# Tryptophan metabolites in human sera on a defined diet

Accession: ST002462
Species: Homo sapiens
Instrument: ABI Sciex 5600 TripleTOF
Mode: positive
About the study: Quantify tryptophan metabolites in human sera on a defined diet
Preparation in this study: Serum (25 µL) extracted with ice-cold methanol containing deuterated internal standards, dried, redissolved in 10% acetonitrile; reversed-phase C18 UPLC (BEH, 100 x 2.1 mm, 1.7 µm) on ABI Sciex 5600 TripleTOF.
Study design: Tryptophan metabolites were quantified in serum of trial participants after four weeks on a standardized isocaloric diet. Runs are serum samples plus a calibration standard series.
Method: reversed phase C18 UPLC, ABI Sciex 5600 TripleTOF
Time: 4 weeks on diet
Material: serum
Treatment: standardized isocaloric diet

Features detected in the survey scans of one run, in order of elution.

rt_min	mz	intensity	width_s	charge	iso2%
16.02	156.152	1.1e2	32	-	-
16.02	142.135	1.1e2	30	-	-
16.02	469.386	9.9e1	18	-	-
16.02	123.091	5.6e1	21	-	-
16.02	102.135	4.2e1	28	-	-
16.06	293.314	1.6e2	14	-	-
16.06	261.158	1.2e2	23	-	-
16.06	265.171	1.0e2	18	-	-
16.06	280.193	9.0e1	30	-	-
16.06	437.395	8.7e1	14	-	-
16.06	128.117	8.6e1	30	-	-
16.06	185.133	8.5e1	62	-	-
16.06	158.168	7.0e1	18	-	-
16.06	358.345	6.5e1	16	-	-
16.06	291.189	5.9e1	23	-	-
16.10	341.342	5.5e2	14	1	-
16.10	359.354	4.0e2	16	1	-
16.10	159.624	1.6e2	23	-	-
16.10	126.972	1.3e2	46	-	-
16.10	54.035	1.2e2	23	-	-
16.10	224.224	1.2e2	30	-	-
16.10	165.179	1.1e2	51	-	-
16.10	425.833	1.1e2	74	-	-
16.10	363.208	9.8e1	21	-	-
16.10	196.188	9.6e1	30	-	-
16.10	187.080	6.1e1	18	-	-
16.10	277.208	6.0e1	14	-	-
16.10	84.050	5.4e1	28	-	-
16.10	74.065	5.2e1	28	-	-
16.14	429.418	2.8e2	18	-	-
16.14	420.365	1.8e2	39	-	-
16.14	430.428	1.5e2	18	-	-
16.14	371.309	1.3e2	51	-	-
16.14	403.318	1.2e2	23	-	-
16.14	395.365	1.1e2	14	-	-
16.14	305.278	1.0e2	16	-	-
16.14	335.294	8.6e1	34	-	-
16.14	378.867	8.4e1	28	-	-
16.14	419.797	8.2e1	25	-	-
16.18	364.349	1.8e2	55	-	-
